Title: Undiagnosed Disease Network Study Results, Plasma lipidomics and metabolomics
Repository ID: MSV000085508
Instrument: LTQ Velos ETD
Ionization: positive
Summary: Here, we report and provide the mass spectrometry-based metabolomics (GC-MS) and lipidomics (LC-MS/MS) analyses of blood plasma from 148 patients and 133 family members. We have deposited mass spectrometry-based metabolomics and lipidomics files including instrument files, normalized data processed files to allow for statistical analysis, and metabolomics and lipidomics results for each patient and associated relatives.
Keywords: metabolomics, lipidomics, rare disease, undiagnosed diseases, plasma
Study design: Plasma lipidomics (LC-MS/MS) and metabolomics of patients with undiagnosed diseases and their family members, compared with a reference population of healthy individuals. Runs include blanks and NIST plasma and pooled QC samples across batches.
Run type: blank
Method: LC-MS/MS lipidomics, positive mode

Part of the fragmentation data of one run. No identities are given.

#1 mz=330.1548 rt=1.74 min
207.097, 100% / 185.963, 53% / 302.854, 23% / 145.127, 18% / 320.777, 13% / 312.313, 12% / 313.239, 8% / 258.078, 7% / 269.203, 6% / 287.890, 5% / 294.061, 4% / 251.952, 4% / 289.113, 4% / 272.163, 4% / 311.234, 4% / 73.098, 4% / 295.227, 3% / 162.912, 3% / 270.166, 3% / 187.120, 3% / 271.320, 3% / 255.085, 3% / 260.957, 2% / 215.271, 2% / 129.055, 2% / 230.186, 2% / 98.020, 2% / 260.205, 2% / 232.920, 2% / 268.160, 1% / 177.081, 1% / 245.077, 1% / 306.995, 1% / 111.104, 1% / 225.086, 1% / 157.107, 1%

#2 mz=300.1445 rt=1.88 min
282.165, 100% / 283.255, 82% / 205.112, 16% / 154.144, 15% / 241.737, 13% / 273.010, 12% / 123.879, 11% / 200.086, 10% / 257.861, 9% / 285.344, 8% / 211.128, 8% / 265.060, 7% / 264.208, 6% / 114.936, 6% / 111.076, 5% / 184.931, 5% / 247.288, 4% / 89.033, 4% / 170.187, 3% / 284.063, 3% / 276.983, 3% / 158.124, 3% / 214.962, 3% / 152.859, 3% / 223.143, 3% / 75.947, 3% / 121.153, 3% / 171.819, 2% / 254.221, 2% / 290.998, 2% / 239.193, 2% / 101.089, 2%

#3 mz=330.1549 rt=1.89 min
207.114, 100% / 186.070, 66% / 313.103, 24% / 145.070, 15% / 302.931, 15% / 320.869, 15% / 272.148, 12% / 311.290, 11% / 165.038, 10% / 312.176, 8% / 124.094, 7% / 238.293, 7% / 269.928, 7% / 258.153, 6% / 187.058, 6% / 252.007, 5% / 267.075, 5% / 123.072, 4% / 271.258, 3% / 302.177, 3% / 137.100, 3% / 209.238, 3% / 286.302, 3% / 189.049, 3% / 306.977, 3% / 245.132, 3% / 153.162, 2% / 125.005, 2% / 197.174, 2% / 268.131, 2% / 169.108, 2% / 204.016, 2% / 225.938, 2% / 253.872, 2% / 284.296, 2% / 118.076, 2%

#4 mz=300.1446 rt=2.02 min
283.152, 100% / 281.983, 82% / 200.034, 33% / 258.219, 33% / 256.014, 22% / 242.168, 20% / 240.126, 20% / 203.095, 15% / 241.104, 15% / 284.726, 15% / 265.278, 12% / 208.142, 10% / 213.211, 10% / 211.177, 10% / 138.095, 9% / 195.026, 9% / 181.143, 9% / 113.113, 8% / 224.102, 8% / 158.916, 7% / 206.208, 6% / 223.152, 5% / 209.086, 4% / 88.091, 3% / 214.991, 3% / 190.862, 3% / 106.074, 3%

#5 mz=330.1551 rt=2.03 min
207.098, 100% / 185.939, 76% / 302.872, 26% / 145.092, 20% / 312.191, 14% / 320.886, 12% / 272.193, 12% / 258.002, 12% / 313.154, 11% / 206.206, 7% / 288.849, 7% / 233.204, 6% / 123.130, 6% / 168.978, 5% / 186.871, 4% / 124.073, 4% / 268.215, 4% / 311.155, 4% / 183.120, 4% / 165.049, 4% / 181.029, 4% / 171.100, 3% / 184.079, 3% / 295.117, 3% / 289.865, 3% / 231.091, 3% / 198.938, 3% / 244.966, 3% / 284.212, 2% / 270.149, 2% / 256.149, 2% / 307.714, 2% / 268.988, 1% / 242.235, 1% / 253.959, 1% / 195.068, 1%

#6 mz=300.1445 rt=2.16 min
282.182, 100% / 283.111, 92% / 258.944, 41% / 265.103, 30% / 258.008, 18% / 199.957, 12% / 183.016, 12% / 151.953, 11% / 158.124, 11% / 136.019, 10% / 221.087, 9% / 168.089, 8% / 239.792, 8% / 289.969, 8% / 109.113, 8% / 239.037, 8% / 123.034, 8% / 242.209, 7% / 164.869, 7% / 268.102, 6% / 177.899, 6% / 271.250, 6% / 211.983, 5% / 90.025, 5% / 241.195, 4% / 195.189, 4% / 266.202, 4% / 213.897, 4% / 130.987, 3% / 130.010, 3% / 80.100, 3% / 207.216, 3% / 106.047, 2% / 92.866, 2%

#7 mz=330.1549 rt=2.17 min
207.079, 100% / 185.979, 42% / 302.819, 28% / 258.065, 15% / 145.131, 12% / 320.853, 11% / 311.209, 10% / 313.151, 9% / 312.170, 9% / 187.023, 9% / 270.319, 5% / 271.197, 4% / 256.311, 4% / 267.337, 3% / 255.262, 3% / 259.275, 3% / 272.182, 3% / 284.740, 3% / 269.337, 2% / 165.208, 2% / 289.980, 2% / 293.330, 2% / 288.083, 2% / 254.091, 2% / 263.063, 2% / 157.059, 2% / 303.922, 2% / 124.131, 2% / 283.180, 2% / 74.061, 2% / 181.176, 2% / 138.052, 1% / 273.001, 1% / 97.079, 1% / 166.973, 1% / 151.022, 1%

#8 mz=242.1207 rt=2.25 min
224.084, 100% / 200.804, 52% / 181.994, 37% / 225.117, 22% / 222.992, 18% / 213.096, 13% / 215.093, 12% / 196.184, 11% / 141.125, 7% / 96.921, 6% / 143.146, 6% / 218.954, 6% / 229.103, 5% / 126.082, 4% / 109.082, 4% / 123.119, 4% / 206.095, 3% / 170.168, 3% / 201.888, 3% / 149.182, 3% / 144.905, 3% / 166.084, 3% / 121.091, 3% / 142.055, 3% / 183.172, 3% / 169.175, 3% / 113.131, 3% / 128.085, 3% / 139.074, 2% / 108.124, 2% / 153.086, 2% / 163.181, 2% / 164.190, 2% / 195.216, 2% / 184.008, 2% / 205.110, 1%

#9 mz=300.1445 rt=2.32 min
283.170, 100% / 282.084, 65% / 168.100, 21% / 258.217, 14% / 175.954, 11% / 105.977, 10% / 271.171, 10% / 265.239, 9% / 256.274, 8% / 164.936, 7% / 280.801, 7% / 200.133, 5% / 165.921, 4% / 212.121, 4% / 241.948, 4% / 204.023, 4% / 102.963, 4% / 93.052, 4% / 211.107, 3% / 228.287, 3% / 150.933, 2% / 152.023, 2% / 184.083, 2% / 206.196, 2% / 222.193, 1%

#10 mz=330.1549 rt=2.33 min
207.156, 100% / 185.999, 27% / 302.913, 20% / 312.229, 20% / 313.284, 15% / 311.181, 12% / 320.873, 11% / 253.272, 9% / 145.094, 8% / 258.157, 6% / 288.095, 5% / 165.102, 4% / 268.275, 4% / 141.079, 4% / 272.214, 4% / 271.173, 4% / 161.101, 4% / 270.233, 3% / 187.154, 3% / 201.228, 3% / 285.272, 3% / 289.887, 3% / 184.132, 3% / 267.170, 3% / 288.965, 3% / 307.057, 3% / 299.136, 3% / 269.229, 2% / 213.213, 2% / 273.297, 2% / 295.163, 2% / 256.267, 2% / 323.096, 2% / 286.243, 2% / 179.054, 2% / 175.065, 2%

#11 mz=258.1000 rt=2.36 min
241.118, 100% / 240.250, 90% / 181.096, 23% / 183.192, 23% / 173.983, 14% / 185.974, 12% / 199.025, 11% / 215.213, 10% / 105.994, 9% / 230.215, 7% / 121.987, 7% / 199.945, 7% / 162.019, 6% / 212.097, 5% / 166.044, 5% / 217.009, 5% / 159.054, 5% / 223.185, 5% / 216.122, 5% / 138.149, 4% / 165.108, 4% / 239.236, 4% / 225.137, 4% / 167.999, 4% / 109.141, 3% / 201.226, 3% / 125.015, 3% / 197.108, 3% / 160.031, 3% / 229.229, 2%

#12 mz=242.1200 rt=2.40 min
224.209, 100% / 223.265, 30% / 182.127, 26% / 200.935, 24% / 200.110, 13% / 225.156, 10% / 195.078, 8% / 196.104, 7% / 206.148, 6% / 199.006, 6% / 183.051, 5% / 168.800, 5% / 207.147, 5% / 142.014, 4% / 132.107, 3% / 204.811, 3% / 112.070, 3% / 166.025, 3% / 189.180, 2% / 134.941, 2% / 144.926, 2% / 210.156, 2% / 165.149, 1% / 101.083, 1% / 178.122, 1% / 110.032, 1% / 179.799, 1% / 211.128, 1% / 148.062, 1%

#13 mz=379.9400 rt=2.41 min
356.922, 100% / 338.911, 21% / 366.917, 18% / 379.938, 6% / 328.841, 6% / 355.926, 5% / 320.900, 3% / 338.836, 3%

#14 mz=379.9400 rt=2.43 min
338.840, 100% / 356.867, 94% / 362.197, 31% / 361.226, 30% / 363.237, 16% / 352.967, 10% / 287.207, 7% / 321.303, 6% / 344.145, 5% / 208.045, 5% / 370.967, 5% / 319.279, 5% / 320.054, 5% / 305.170, 4% / 334.216, 4% / 115.006, 3% / 191.146, 3% / 123.125, 3% / 279.231, 3% / 367.069, 3% / 335.038, 2% / 316.873, 2% / 345.298, 2% / 206.226, 2% / 265.105, 2% / 321.948, 2% / 253.138, 2% / 171.186, 2% / 288.289, 2% / 269.127, 2% / 155.180, 2% / 350.181, 2% / 337.810, 2% / 348.129, 2% / 307.134, 2% / 256.137, 2%

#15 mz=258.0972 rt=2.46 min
241.094, 100% / 240.266, 60% / 198.138, 34% / 126.119, 20% / 216.174, 17% / 156.131, 17% / 198.961, 16% / 190.068, 12% / 186.026, 12% / 229.047, 12% / 147.030, 9% / 183.995, 7% / 212.249, 7% / 163.084, 7% / 125.112, 6% / 215.256, 5% / 208.212, 5% / 116.017, 5% / 239.303, 4% / 181.214, 4% / 217.059, 3% / 213.210, 3%

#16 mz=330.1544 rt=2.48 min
207.040, 100% / 186.005, 35% / 312.231, 17% / 313.138, 15% / 145.004, 14% / 311.257, 9% / 272.119, 9% / 302.816, 9% / 258.178, 8% / 268.212, 7% / 248.034, 6% / 271.009, 6% / 137.002, 5% / 245.220, 5% / 186.969, 4% / 197.120, 4% / 165.019, 4% / 227.142, 4% / 320.853, 4% / 169.085, 4% / 208.997, 4% / 269.181, 3% / 181.091, 3% / 159.197, 3% / 270.090, 3% / 267.128, 3% / 124.118, 3% / 288.939, 3% / 287.142, 3% / 255.079, 2% / 256.091, 2% / 182.132, 2% / 195.063, 2% / 295.228, 2% / 144.132, 2% / 229.198, 2%

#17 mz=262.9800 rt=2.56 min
104.992, 100% / 239.908, 96% / 249.904, 41% / 221.897, 8% / 180.979, 8% / 171.973, 7% / 262.981, 3% / 171.870, 1% / 189.881, 1% / 222.862, 1%

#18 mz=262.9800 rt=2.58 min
104.946, 100% / 245.273, 61% / 181.114, 18% / 203.205, 15% / 221.972, 14% / 175.162, 14% / 189.210, 12% / 217.172, 10% / 219.210, 9% / 205.045, 9% / 246.759, 8% / 207.142, 8% / 227.275, 7% / 221.036, 7% / 203.993, 7% / 202.180, 7% / 86.116, 6% / 161.192, 6% / 109.108, 5% / 173.112, 5% / 133.065, 5% / 151.099, 5% / 163.143, 5% / 167.120, 5% / 125.139, 4% / 121.125, 3% / 233.843, 3% / 244.146, 3% / 128.977, 3% / 79.039, 2% / 122.057, 2% / 127.140, 2% / 139.049, 2% / 236.101, 2% / 240.083, 2% / 131.146, 2%

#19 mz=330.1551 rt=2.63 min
207.131, 100% / 186.095, 24% / 238.143, 8% / 145.049, 7% / 312.361, 7% / 255.171, 6% / 272.266, 5% / 271.171, 5% / 313.170, 5% / 197.155, 5% / 320.888, 5% / 124.085, 4% / 137.169, 3% / 247.996, 3% / 208.214, 3% / 302.788, 3% / 253.028, 2% / 269.873, 2% / 266.207, 2% / 258.006, 2% / 267.262, 2% / 289.853, 2% / 165.147, 2% / 177.189, 2% / 315.692, 2% / 187.027, 1% / 308.056, 1% / 152.973, 1% / 289.188, 1% / 133.070, 1% / 296.310, 1% / 244.099, 1% / 113.119, 1% / 287.243, 1% / 125.076, 1% / 169.096, 1%

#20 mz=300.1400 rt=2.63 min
283.193, 100% / 241.268, 22% / 218.118, 18% / 168.175, 16% / 282.018, 12% / 247.176, 10% / 200.064, 8% / 166.059, 5% / 237.130, 5% / 143.043, 4% / 198.163, 4% / 204.895, 4% / 199.017, 3% / 136.023, 2% / 101.127, 2%

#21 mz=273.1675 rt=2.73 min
255.246, 100% / 213.231, 59% / 185.149, 31% / 149.110, 26% / 227.094, 24% / 170.948, 24% / 241.230, 20% / 191.114, 20% / 245.006, 15% / 225.146, 15% / 143.152, 13% / 239.252, 12% / 214.078, 9% / 165.125, 7% / 97.070, 6% / 90.967, 5% / 169.026, 4% / 172.055, 4%

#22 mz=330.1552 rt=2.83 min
207.055, 100% / 302.713, 50% / 185.951, 37% / 320.775, 20% / 311.327, 15% / 272.053, 15% / 313.203, 12% / 269.252, 11% / 258.108, 8% / 145.044, 7% / 137.087, 6% / 262.918, 5% / 255.244, 5% / 312.223, 5% / 187.104, 5% / 206.194, 4% / 124.061, 4% / 270.118, 4% / 213.047, 4% / 182.094, 4% / 306.976, 3% / 285.064, 3% / 289.764, 3% / 321.820, 3% / 295.147, 3% / 268.240, 3% / 128.880, 3% / 173.130, 3% / 267.157, 2% / 298.270, 2% / 227.065, 2% / 164.991, 2% / 181.162, 2% / 271.122, 2% / 114.130, 2% / 259.294, 2%

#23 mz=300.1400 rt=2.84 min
282.175, 100% / 283.138, 78% / 253.239, 31% / 264.194, 25% / 260.036, 25% / 291.781, 18% / 238.937, 13% / 168.139, 9% / 254.098, 8% / 258.100, 8% / 123.007, 8% / 272.852, 7% / 113.076, 7% / 241.885, 7% / 181.017, 5% / 236.084, 4%

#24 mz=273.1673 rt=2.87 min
245.211, 100% / 213.190, 99% / 255.173, 80% / 186.976, 53% / 171.110, 39% / 236.852, 34% / 238.945, 33% / 264.853, 24% / 186.146, 21% / 183.175, 18% / 212.269, 12% / 158.185, 10% / 173.168, 10% / 246.123, 9% / 215.167, 9% / 135.164, 6%

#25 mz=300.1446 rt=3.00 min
283.242, 100% / 282.339, 76% / 203.215, 33% / 265.014, 12% / 240.261, 9% / 174.147, 8% / 93.060, 7% / 284.007, 7% / 106.039, 6% / 215.012, 5% / 211.131, 5% / 274.025, 5% / 243.054, 4% / 264.261, 3% / 257.167, 3% / 242.027, 3% / 102.097, 3% / 183.075, 3% / 219.847, 3% / 181.161, 3% / 182.158, 2% / 176.119, 1%

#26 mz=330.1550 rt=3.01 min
207.028, 100% / 302.731, 47% / 186.002, 40% / 312.344, 20% / 320.783, 19% / 313.204, 14% / 269.992, 9% / 145.015, 8% / 272.092, 7% / 311.369, 7% / 269.173, 7% / 268.177, 6% / 288.908, 6% / 295.200, 6% / 187.122, 5% / 316.288, 5% / 97.121, 5% / 122.930, 3% / 256.229, 3% / 285.892, 3% / 258.107, 3% / 267.072, 3% / 289.806, 3% / 147.021, 2% / 164.136, 2% / 253.123, 2% / 121.022, 2% / 137.092, 2% / 212.229, 2% / 243.767, 2% / 215.104, 2% / 165.050, 2% / 244.892, 2% / 307.906, 2% / 108.022, 2% / 179.139, 2%

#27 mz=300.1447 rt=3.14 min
283.267, 100% / 168.121, 37% / 264.247, 19% / 281.325, 16% / 254.092, 13% / 258.273, 10% / 97.104, 8% / 124.110, 8% / 214.869, 8% / 164.923, 7% / 180.118, 7% / 277.057, 5% / 107.942, 4% / 284.246, 4% / 110.034, 4% / 207.214, 4% / 259.103, 4% / 183.993, 3%

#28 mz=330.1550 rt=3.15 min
207.078, 100% / 185.921, 38% / 302.796, 23% / 313.108, 18% / 320.814, 16% / 312.139, 13% / 311.307, 11% / 258.109, 10% / 272.162, 8% / 145.166, 8% / 268.225, 7% / 124.055, 5% / 289.181, 5% / 227.035, 5% / 269.319, 4% / 205.118, 4% / 253.288, 4% / 213.124, 4% / 270.124, 4% / 168.962, 3% / 292.816, 3% / 244.926, 3% / 109.042, 3% / 306.980, 3% / 303.766, 3% / 203.226, 2% / 254.137, 2% / 146.067, 2% / 255.174, 2% / 273.087, 2% / 270.978, 2% / 206.061, 2% / 97.027, 2% / 181.030, 2% / 287.843, 2% / 277.092, 1%

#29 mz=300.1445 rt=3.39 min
283.146, 100% / 282.153, 78% / 168.130, 27% / 281.287, 27% / 258.105, 17% / 300.143, 17% / 290.792, 14% / 175.209, 13% / 122.972, 13% / 169.091, 12% / 247.123, 10% / 160.798, 10% / 264.096, 9% / 259.891, 9% / 240.197, 9% / 212.266, 8% / 241.932, 8% / 149.128, 8% / 254.234, 8% / 196.058, 7% / 258.908, 6% / 204.240, 5% / 155.867, 5% / 156.988, 5% / 229.156, 5% / 225.070, 5% / 270.172, 3% / 225.932, 3% / 232.205, 2%

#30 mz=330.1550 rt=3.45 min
207.022, 100% / 185.985, 48% / 302.668, 38% / 312.181, 16% / 268.322, 14% / 320.758, 13% / 258.053, 12% / 313.175, 11% / 311.267, 11% / 145.056, 10% / 123.965, 9% / 187.010, 8% / 295.021, 6% / 270.158, 5% / 160.183, 5% / 284.095, 5% / 175.031, 4% / 73.033, 4% / 238.110, 4% / 213.230, 4% / 271.984, 4% / 197.139, 3% / 230.197, 3% / 229.243, 3% / 255.080, 3% / 269.215, 3% / 253.220, 3% / 193.019, 3% / 215.200, 3% / 137.993, 3% / 199.046, 2% / 165.176, 2% / 160.990, 2% / 173.165, 2% / 285.111, 2% / 321.836, 2%
